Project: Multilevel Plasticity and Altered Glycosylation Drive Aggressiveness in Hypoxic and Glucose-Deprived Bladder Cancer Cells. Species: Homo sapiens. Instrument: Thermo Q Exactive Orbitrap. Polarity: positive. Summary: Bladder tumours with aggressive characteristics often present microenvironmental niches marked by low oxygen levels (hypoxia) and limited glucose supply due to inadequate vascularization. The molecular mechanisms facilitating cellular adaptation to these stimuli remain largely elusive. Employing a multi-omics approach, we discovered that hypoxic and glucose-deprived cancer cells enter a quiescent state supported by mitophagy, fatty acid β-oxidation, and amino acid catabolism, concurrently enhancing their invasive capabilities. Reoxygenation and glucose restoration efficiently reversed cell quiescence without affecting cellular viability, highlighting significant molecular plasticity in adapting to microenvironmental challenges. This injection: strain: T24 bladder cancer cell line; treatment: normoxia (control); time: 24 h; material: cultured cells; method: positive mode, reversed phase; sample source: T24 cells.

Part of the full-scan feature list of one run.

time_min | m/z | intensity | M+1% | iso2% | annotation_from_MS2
0.80 | 98.919 | 4.0e5 | - | - |
0.80 | 264.014 | 3.7e5 | - | - |
0.83 | 137.071 | 2.1e7 | 6 | - | 1-Methylnicotinamide, C7H9N2O [M]+
0.83 | 162.112 | 1.8e7 | 7 | 1 | C7H16NO3+
0.83 | 184.073 | 1.7e7 | 5 | - | C7H15KNO2+
0.83 | 148.060 | 6.0e6 | - | - | glutamic acid, C5H9NO4 [M+H]+
0.83 | 142.948 | 2.3e6 | - | - |
0.83 | 192.024 | 1.4e6 | - | - |
0.83 | 170.042 | 1.0e6 | - | - |
0.83 | 221.186 | 7.9e5 | - | - |
0.83 | 126.022 | 7.6e5 | - | - |
0.83 | 169.986 | 6.4e5 | - | - |
0.83 | 214.006 | 4.3e5 | - | - |
0.85 | 116.071 | 7.8e7 | 6 | - |
0.85 | 132.077 | 6.3e7 | 5 | 1 |
0.85 | 118.086 | 9.0e6 | 6 | - |
0.85 | 146.117 | 5.8e6 | 8 | - | C7H16NO2+
0.85 | 80.050 | 5.3e6 | 6 | - |
0.85 | 84.081 | 4.6e6 | - | - |
0.85 | 98.985 | 2.6e6 | - | - |
0.85 | 70.066 | 1.4e6 | - | - |
0.85 | 138.052 | 1.3e6 | - | - |
0.85 | 133.074 | 6.8e5 | - | - |
0.85 | 133.086 | 5.3e5 | - | - |
0.85 | 114.067 | 5.1e5 | - | - |
0.85 | 332.561 | 4.4e5 | - | - |
0.85 | 262.907 | 4.2e5 | - | - |
0.85 | 158.922 | 4.0e5 | - | - |
0.85 | 664.115 | 3.7e5 | - | - |
0.87 | 348.070 | 4.9e6 | 10 | - |
0.87 | 134.027 | 4.2e6 | - | - |
0.87 | 131.118 | 2.0e6 | - | - |
0.87 | 123.055 | 1.9e6 | 7 | - | C6H6N2O [M+H]+
0.87 | 112.051 | 1.3e6 | - | - |
0.87 | 370.052 | 1.1e6 | - | - |
0.87 | 130.086 | 8.8e5 | - | - |
0.87 | 136.062 | 5.5e5 | - | - |
0.87 | 163.123 | 4.3e5 | - | - |
0.87 | 244.093 | 4.1e5 | - | - |
0.87 | 144.102 | 3.5e5 | - | - |
0.89 | 122.097 | 1.9e6 | - | - |
0.89 | 136.076 | 6.8e5 | - | - |
0.89 | 344.058 | 6.4e5 | - | - |
0.89 | 125.986 | 5.9e5 | - | - |
0.89 | 218.139 | 5.0e5 | - | - |
0.89 | 163.112 | 4.5e5 | - | - |
0.89 | 322.076 | 4.4e5 | - | - |
0.91 | 132.102 | 2.9e6 | 6 | - | C6H14NO2+
0.91 | 86.097 | 5.7e5 | - | - |
0.97 | 172.956 | 1.5e6 | 4 | 35 |
0.97 | 193.930 | 1.3e6 | - | - |
0.97 | 177.958 | 9.0e5 | - | - |
0.97 | 234.956 | 4.6e5 | - | - |
0.97 | 115.958 | 3.5e5 | - | - |
0.97 | 195.968 | 3.1e5 | - | - |
1.00 | 127.979 | 1.0e6 | - | - |
1.00 | 133.927 | 4.9e5 | - | - |
1.00 | 199.990 | 4.4e5 | - | - |
1.02 | 134.039 | 1.5e6 | - | - |
1.02 | 181.979 | 5.1e5 | - | - |
1.04 | 154.990 | 1.8e6 | 5 | - |
1.04 | 110.020 | 1.1e6 | - | - |
1.04 | 123.041 | 5.4e5 | 13 | - |
1.04 | 102.034 | 4.2e5 | - | - |
1.04 | 111.024 | 3.8e5 | - | - |
1.04 | 130.933 | 3.3e5 | - | - |
1.06 | 98.513 | 3.5e6 | - | - |
1.06 | 143.040 | 2.4e6 | 5 | 8 |
1.06 | 131.930 | 1.5e6 | - | - |
1.06 | 89.507 | 1.3e6 | - | - |
1.13 | 317.115 | 3.2e5 | - | - |
1.13 | 144.982 | 3.1e5 | - | - |
1.15 | 155.068 | 5.5e5 | - | - |
1.17 | 128.951 | 5.7e6 | 2 | - |
1.17 | 126.956 | 4.0e5 | - | - |
1.17 | 210.933 | 3.6e5 | - | - |
1.19 | 146.961 | 6.8e5 | - | - |
1.19 | 149.940 | 5.6e5 | - | - |
1.21 | 130.967 | 4.8e6 | 3 | - |
1.21 | 172.977 | 1.4e6 | - | - |
1.21 | 110.009 | 7.2e5 | 14 | 16 |
1.21 | 127.112 | 3.4e5 | - | - |
1.24 | 141.959 | 1.0e7 | 3 | - |
1.24 | 159.969 | 2.1e6 | 3 | - |
1.24 | 140.962 | 1.8e6 | 6 | 19 |
1.24 | 148.977 | 1.8e6 | - | - |
1.24 | 158.961 | 1.6e6 | - | - |
1.24 | 107.951 | 9.7e5 | - | - |
1.24 | 109.102 | 9.0e5 | 10 | - |
1.24 | 99.081 | 7.7e5 | - | - |
1.24 | 128.019 | 7.3e5 | 12 | 16 |
1.24 | 79.019 | 6.5e5 | - | - |
1.24 | 139.963 | 6.0e5 | - | - |
1.24 | 70.013 | 5.4e5 | - | - |
1.24 | 102.971 | 5.1e5 | - | - |
1.24 | 158.972 | 3.8e5 | - | - |
1.24 | 128.971 | 3.2e5 | - | - |
1.26 | 103.039 | 1.4e6 | - | - |
1.26 | 101.060 | 1.4e6 | - | - | C5H9O2+
1.26 | 73.066 | 1.2e6 | 5 | - |
1.26 | 121.065 | 1.0e6 | - | - |
1.26 | 133.086 | 6.6e5 | - | - |
1.26 | 139.112 | 6.3e5 | - | - |
1.26 | 161.096 | 5.2e5 | 13 | - |
1.26 | 125.961 | 3.1e5 | - | - |
1.28 | 308.091 | 3.4e7 | - | - |
1.28 | 348.070 | 4.0e6 | - | - |
1.28 | 112.051 | 1.8e6 | - | - |
1.28 | 174.992 | 1.1e6 | - | - |
1.28 | 133.008 | 7.8e5 | - | - |
1.28 | 162.076 | 7.7e5 | - | - |
1.30 | 137.046 | 6.5e7 | - | - |
1.30 | 123.055 | 1.6e7 | - | - |
1.30 | 159.028 | 6.7e6 | - | - |
1.30 | 150.058 | 6.2e6 | - | - | Methionine, C5H11NO2S [M+H]+
1.30 | 136.076 | 3.0e6 | - | - |
1.30 | 204.123 | 2.2e6 | - | - |
1.30 | 175.002 | 1.4e6 | - | - |
1.30 | 130.050 | 1.3e6 | - | - |
1.30 | 113.035 | 1.2e6 | - | - |
1.30 | 174.034 | 9.7e5 | - | - |
1.30 | 136.062 | 9.2e5 | - | - |
1.30 | 185.985 | 6.5e5 | - | - |
1.30 | 318.119 | 6.0e5 | - | - |
1.30 | 119.049 | 5.7e5 | - | - |
1.30 | 147.044 | 5.0e5 | - | - |
1.30 | 151.018 | 4.1e5 | - | - |
1.30 | 170.012 | 3.7e5 | - | - |
1.32 | 322.077 | 6.5e5 | - | - |
1.45 | 132.102 | 2.5e7 | 6 | - | C6H14NO2+
1.45 | 86.097 | 4.4e6 | 6 | - |
1.47 | 268.104 | 3.9e6 | 10 | - | C10H13N5O4 [M+H]+
1.47 | 291.070 | 6.5e5 | - | - |
1.47 | 269.088 | 6.4e5 | - | - |
1.47 | 284.099 | 4.1e5 | - | - |
1.47 | 307.044 | 3.9e5 | - | - |
1.47 | 213.980 | 3.3e5 | - | - |
1.49 | 130.008 | 9.3e5 | - | - |
1.52 | 163.123 | 5.3e5 | - | - |
1.52 | 201.008 | 4.2e5 | - | - |
1.54 | 218.139 | 4.7e5 | - | - |
1.60 | 162.058 | 4.8e5 | - | - |
1.63 | 163.039 | 4.5e6 | 10 | - |
1.63 | 99.014 | 3.1e5 | - | - |
1.65 | 120.024 | 5.9e6 | - | - |
1.65 | 159.065 | 6.0e5 | - | - |
1.65 | 180.088 | 3.4e5 | - | - |
1.69 | 164.074 | 5.0e5 | - | - |
1.69 | 276.896 | 3.5e5 | - | - |
1.71 | 250.093 | 9.7e5 | - | - |
1.71 | 263.069 | 7.7e5 | - | - |
1.73 | 120.081 | 4.7e7 | 9 | - |
1.73 | 166.086 | 4.7e7 | 10 | - | C9H12NO2+
1.73 | 103.055 | 2.2e6 | - | - |
1.73 | 131.049 | 9.3e5 | - | - |
1.73 | 209.092 | 9.2e5 | - | - | C10H12N2O3 [M+H]+
1.73 | 149.060 | 6.9e5 | - | - |
1.73 | 107.050 | 4.1e5 | - | - |
1.73 | 250.038 | 3.3e5 | - | - |
1.73 | 266.011 | 3.3e5 | - | - |
1.76 | 102.013 | 3.3e6 | - | - |
1.80 | 220.118 | 2.0e6 | - | - |
1.82 | 99.014 | 3.6e5 | - | - |
1.84 | 232.154 | 1.3e7 | 11 | - | CAR 4:0, C11H21NO4 [M+H]+
1.84 | 131.974 | 1.4e6 | - | - |
1.86 | 141.959 | 7.0e6 | - | - |
1.86 | 84.081 | 4.1e6 | - | - |
1.86 | 171.993 | 1.7e6 | - | - |
1.89 | 247.129 | 3.4e5 | - | - |
1.91 | 709.932 | 9.6e5 | - | - |
1.91 | 710.076 | 9.2e5 | - | - |
1.91 | 621.442 | 8.9e5 | - | - |
1.91 | 710.219 | 8.0e5 | - | - |
1.91 | 621.192 | 7.8e5 | 53 | - |
1.91 | 621.568 | 7.0e5 | - | - |
1.91 | 709.789 | 6.8e5 | - | - |
1.91 | 828.086 | 5.3e5 | - | - |
1.91 | 827.919 | 3.6e5 | 107 | - |
1.91 | 710.505 | 3.5e5 | - | - |
1.91 | 594.308 | 3.5e5 | - | - |
1.91 | 710.362 | 3.2e5 | - | - |
1.93 | 621.317 | 9.0e5 | - | - |
1.93 | 677.349 | 3.9e5 | - | - |
1.95 | 146.117 | 8.2e5 | - | - | C7H16NO2+
1.95 | 153.993 | 6.1e5 | 8 | - |
1.95 | 593.058 | 4.8e5 | - | - |
1.95 | 677.493 | 3.9e5 | - | - |
1.95 | 592.933 | 3.8e5 | - | - |
1.95 | 677.636 | 3.6e5 | - | - |
1.95 | 592.808 | 3.3e5 | 59 | - |
1.97 | 188.071 | 7.1e6 | 11 | - |
1.97 | 205.097 | 6.3e6 | 11 | - | Tryptophan, C11H12N2O2 [M+H]+
1.97 | 298.096 | 4.3e6 | - | - | C11H15N5O3S [M+H]+
1.97 | 89.507 | 3.0e6 | - | - |
1.97 | 136.062 | 5.8e5 | - | - |
1.97 | 176.074 | 4.6e5 | - | - |
1.97 | 618.072 | 3.6e5 | - | - |
1.97 | 146.060 | 3.4e5 | - | - |
1.97 | 758.769 | 3.3e5 | - | - |
1.99 | 200.047 | 1.0e8 | 10 | 32 |
